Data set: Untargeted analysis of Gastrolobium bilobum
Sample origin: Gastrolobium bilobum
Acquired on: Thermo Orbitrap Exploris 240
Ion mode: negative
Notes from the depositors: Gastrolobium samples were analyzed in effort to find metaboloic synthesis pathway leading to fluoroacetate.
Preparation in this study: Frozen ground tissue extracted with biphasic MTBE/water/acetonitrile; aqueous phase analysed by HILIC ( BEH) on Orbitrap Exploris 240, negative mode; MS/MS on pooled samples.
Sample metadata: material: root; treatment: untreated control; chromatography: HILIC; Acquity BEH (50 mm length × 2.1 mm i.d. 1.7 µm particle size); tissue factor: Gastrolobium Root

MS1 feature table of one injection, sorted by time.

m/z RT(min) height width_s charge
173.9261 0.23 2.5e5 4 -
257.8192 0.23 2.3e5 2 -
404.1927 0.23 2.1e5 1 1
366.1996 0.23 1.9e5 1 -
349.2101 0.23 1.5e5 1 -
221.0455 0.23 1.4e5 1 -
362.1719 0.23 1.3e5 1 -
306.1196 0.23 1.3e5 1 -
256.1918 0.23 1.1e5 1 -
169.8340 0.23 1.1e5 1 -
455.1899 0.23 8.7e4 1 -
255.9779 0.23 7.9e4 1 -
257.1029 0.23 6.6e4 1 -
363.1781 0.23 5.7e4 1 -
271.1551 0.23 5.6e4 2 -
351.2144 0.23 5.3e4 1 -
155.8657 0.23 4.8e4 2 -
425.2572 0.23 4.7e4 1 -
162.9400 0.23 4.4e4 3 -
256.1554 0.23 3.9e5 1 1
253.1446 0.23 3.9e5 1 1
171.1026 0.23 2.0e5 1 -
329.1607 0.23 1.1e5 1 -
336.8589 0.23 4.8e4 1 -
275.9060 0.23 4.4e4 1 -
305.1718 0.23 3.5e5 1 -
222.0771 0.23 2.5e5 1 -
278.1532 0.23 1.4e5 1 -
301.0718 0.23 8.4e4 1 -
208.9857 0.23 3.1e5 1 -
281.0280 0.23 1.9e5 1 -
210.9829 0.23 9.9e4 1 -
342.1013 0.23 9.4e4 1 -
230.0306 0.23 9.3e4 1 -
211.0246 0.23 8.7e4 1 -
315.1813 0.23 7.7e4 1 -
290.0282 0.24 4.5e5 1 -
433.0904 0.24 3.4e5 1 -
373.0928 0.24 3.2e5 1 -
273.0379 0.24 3.0e5 1 -
319.0459 0.24 2.7e5 1 -
336.9989 0.24 2.6e5 1 -
129.0193 0.24 2.0e5 1 -
345.9787 0.24 2.0e5 1 -
117.0710 0.24 1.6e5 1 -
367.8889 0.24 1.6e5 1 -
51.2630 0.24 1.4e5 1 -
310.1636 0.24 1.3e5 1 -
240.1606 0.24 9.8e4 2 -
294.9466 0.24 9.2e4 1 -
159.1026 0.24 8.6e4 1 -
220.0548 0.24 7.1e4 1 -
388.1064 0.24 6.8e4 1 -
323.9497 0.24 2.6e5 1 -
365.8922 0.24 1.7e5 1 -
287.9729 0.24 1.6e5 1 -
91.0558 0.24 9.6e4 1 -
162.9029 0.24 8.7e4 1 -
372.9632 0.24 8.5e4 1 -
164.8998 0.24 7.9e4 1 -
153.8686 0.24 7.8e4 2 -
93.0079 0.24 4.6e5 13 -
89.0244 0.24 2.9e5 10 -
272.1867 0.24 2.8e5 1 -
134.8947 0.24 1.2e5 3 -
200.1292 0.24 9.5e4 1 -
253.1080 0.24 7.1e4 1 -
79.0176 0.24 4.9e4 2 -
227.0926 0.24 5.4e5 1 -
323.1826 0.24 2.7e5 1 -
347.1349 0.24 2.3e5 1 -
256.0409 0.25 5.5e5 1 1
159.0299 0.25 4.9e5 1 -
99.0088 0.25 3.6e5 1 -
126.9050 0.25 2.8e5 1 -
224.8035 0.25 2.5e5 1 -
291.1561 0.25 1.7e5 1 -
271.0611 0.25 1.6e5 1 -
226.8013 0.25 1.5e5 1 -
330.0413 0.25 1.5e5 1 -
225.0040 0.25 1.4e5 2 -
241.1067 0.25 1.4e5 2 -
286.0512 0.25 9.8e4 1 -
316.7391 0.25 8.6e4 1 -
146.0347 0.25 6.8e4 1 -
195.0065 0.25 6.2e4 1 -
224.8268 0.25 5.3e4 1 -
257.8192 0.25 5.7e5 1 -
347.2439 0.25 5.4e5 1 -
329.2334 0.25 5.0e5 1 1
255.8222 0.25 4.7e5 1 -
171.0663 0.25 3.5e5 1 -
273.1707 0.25 3.0e5 1 1
127.1128 0.25 1.8e5 1 -
259.8162 0.25 1.7e5 1 -
271.0009 0.25 1.3e5 1 -
273.0436 0.25 1.1e5 1 -
297.8692 0.25 9.7e4 1 -
314.0466 0.25 9.6e4 1 -
201.8021 0.25 9.1e4 1 -
